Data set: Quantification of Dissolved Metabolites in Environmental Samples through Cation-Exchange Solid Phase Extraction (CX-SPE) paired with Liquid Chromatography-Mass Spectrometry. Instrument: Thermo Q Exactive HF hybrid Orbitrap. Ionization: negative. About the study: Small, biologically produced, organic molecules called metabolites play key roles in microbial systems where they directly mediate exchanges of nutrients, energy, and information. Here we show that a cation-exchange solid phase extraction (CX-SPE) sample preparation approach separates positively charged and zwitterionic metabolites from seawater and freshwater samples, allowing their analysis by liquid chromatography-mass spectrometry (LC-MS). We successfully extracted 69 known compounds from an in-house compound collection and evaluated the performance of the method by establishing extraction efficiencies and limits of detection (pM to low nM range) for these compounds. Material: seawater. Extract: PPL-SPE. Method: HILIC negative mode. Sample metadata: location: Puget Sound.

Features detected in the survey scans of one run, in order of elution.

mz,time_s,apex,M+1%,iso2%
285.062,577,3.8e4,-,-
244.928,578,9.0e4,-,-
166.022,578,6.1e4,-,-
212.018,578,5.2e4,-,-
166.014,578,4.0e4,-,-
242.930,579,8.3e4,-,-
122.035,580,2.0e5,-,-
61.004,581,4.7e4,-,-
121.059,581,3.8e4,-,-
223.074,581,3.8e4,-,-
229.063,581,3.6e4,-,-
115.029,582,3.9e4,-,-
140.985,582,3.6e4,-,-
343.104,583,4.2e4,-,-
227.463,584,4.6e4,-,-
94.931,585,3.7e4,-,-
94.997,586,4.9e4,-,-
61.017,587,1.3e5,-,-
381.204,587,4.2e4,-,-
537.213,588,4.2e4,-,-
131.061,588,3.7e4,-,-
227.466,588,4.3e4,-,-
138.066,590,2.6e5,-,-
177.078,590,2.6e5,-,-
108.019,590,2.4e5,-,-
111.055,590,2.3e5,-,-
172.062,590,2.2e5,-,-
149.046,590,2.0e5,-,-
108.056,590,2.0e5,-,-
116.024,590,1.7e5,-,-
125.035,590,1.7e5,-,-
216.089,590,1.5e5,-,-
202.073,590,1.5e5,-,-
152.046,590,1.4e5,-,-
161.083,590,1.3e5,-,-
210.078,590,1.2e5,-,-
160.062,590,1.2e5,-,-
174.078,590,1.2e5,-,-
135.067,590,1.2e5,-,-
165.078,590,1.1e5,-,-
